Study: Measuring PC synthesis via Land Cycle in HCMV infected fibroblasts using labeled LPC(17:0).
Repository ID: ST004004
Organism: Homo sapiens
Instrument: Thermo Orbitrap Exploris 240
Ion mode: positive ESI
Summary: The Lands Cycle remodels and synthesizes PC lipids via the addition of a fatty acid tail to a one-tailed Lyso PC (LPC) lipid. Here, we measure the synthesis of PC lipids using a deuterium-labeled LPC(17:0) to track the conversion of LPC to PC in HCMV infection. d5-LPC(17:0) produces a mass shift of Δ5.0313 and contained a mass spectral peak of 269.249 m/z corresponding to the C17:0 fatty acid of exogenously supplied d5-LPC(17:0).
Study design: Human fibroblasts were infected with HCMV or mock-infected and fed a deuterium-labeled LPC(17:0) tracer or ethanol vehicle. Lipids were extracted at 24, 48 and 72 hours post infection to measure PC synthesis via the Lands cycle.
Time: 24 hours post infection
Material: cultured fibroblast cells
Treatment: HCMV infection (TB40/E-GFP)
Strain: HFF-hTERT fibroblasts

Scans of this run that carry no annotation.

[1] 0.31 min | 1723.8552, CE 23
#1 [203.0850, 100]
#2 [206.8133, 20]
#3 [387.6624, 22]
#4 [399.8908, 24]
#5 [558.2344, 23]
#6 [638.1653, 22]
#7 [885.6470, 22]
#8 [1372.3341, 25]

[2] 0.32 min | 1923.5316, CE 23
#1 [155.0656, 61]
#2 [160.0293, 52]
#3 [168.3925, 52]
#4 [202.0885, 100]
#5 [221.0336, 61]
#6 [645.6113, 53]
#7 [1097.7822, 73]
#8 [1183.4512, 56]
#9 [1207.3700, 62]
#10 [1687.5417, 56]

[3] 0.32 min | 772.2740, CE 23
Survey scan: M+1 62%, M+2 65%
#1 [253.1274, 90]
#2 [343.0898, 92]
#3 [358.9800, 97]
#4 [621.2006, 84]
#5 [652.2173, 100]

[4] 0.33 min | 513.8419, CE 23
#1 [61.9257, 92]
#2 [113.1492, 90]
#3 [240.8214, 100]
#4 [246.2557, 82]

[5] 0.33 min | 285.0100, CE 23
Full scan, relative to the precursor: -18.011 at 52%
#1 [109.0188, 79]
#2 [109.1405, 79]
#3 [112.0870, 76]
#4 [136.9564, 90]
#5 [140.8250, 100]
#6 [151.0669, 82]

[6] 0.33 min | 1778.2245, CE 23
#1 [249.4493, 76]
#2 [251.9234, 78]
#3 [678.6759, 74]
#4 [1367.0140, 100]
#5 [1372.7860, 98]
#6 [1614.1449, 94]

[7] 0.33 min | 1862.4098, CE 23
#1 [150.6734, 74]
#2 [266.6409, 100]
#3 [335.9761, 69]
#4 [343.9557, 78]
#5 [460.2606, 83]
#6 [551.5400, 71]
#7 [560.1003, 98]
#8 [635.8933, 72]

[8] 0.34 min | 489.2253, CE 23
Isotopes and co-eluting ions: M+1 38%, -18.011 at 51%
#1 [53.0614, 7]
#2 [53.9657, 7]
#3 [63.9754, 8]
#4 [64.9776, 8]
#5 [88.9781, 7]
#6 [162.8807, 7]
#7 [236.9432, 7]
#8 [263.1366, 8]
#9 [417.2476, 8]
#10 [418.9949, 13]
#11 [475.1175, 8]
#12 [489.2253, 100]

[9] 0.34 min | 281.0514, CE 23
#1 [61.0814, 71]
#2 [62.5101, 71]
#3 [84.1683, 100]
#4 [99.5191, 74]
#5 [109.2267, 75]
#6 [137.9857, 76]
#7 [238.6339, 70]

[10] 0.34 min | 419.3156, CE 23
#1 [71.9163, 84]
#2 [74.9187, 86]
#3 [91.9641, 84]
#4 [110.8546, 100]
#5 [118.8608, 96]
#6 [195.9866, 92]
#7 [346.4243, 89]

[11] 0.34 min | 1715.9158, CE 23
#1 [440.1820, 100]
#2 [1527.6492, 90]

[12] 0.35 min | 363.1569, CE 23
#1 [65.9101, 24]
#2 [70.9221, 23]
#3 [144.0013, 24]
#4 [161.1298, 23]
#5 [215.7741, 24]
#6 [276.7845, 23]
#7 [310.0701, 22]
#8 [363.1566, 100]
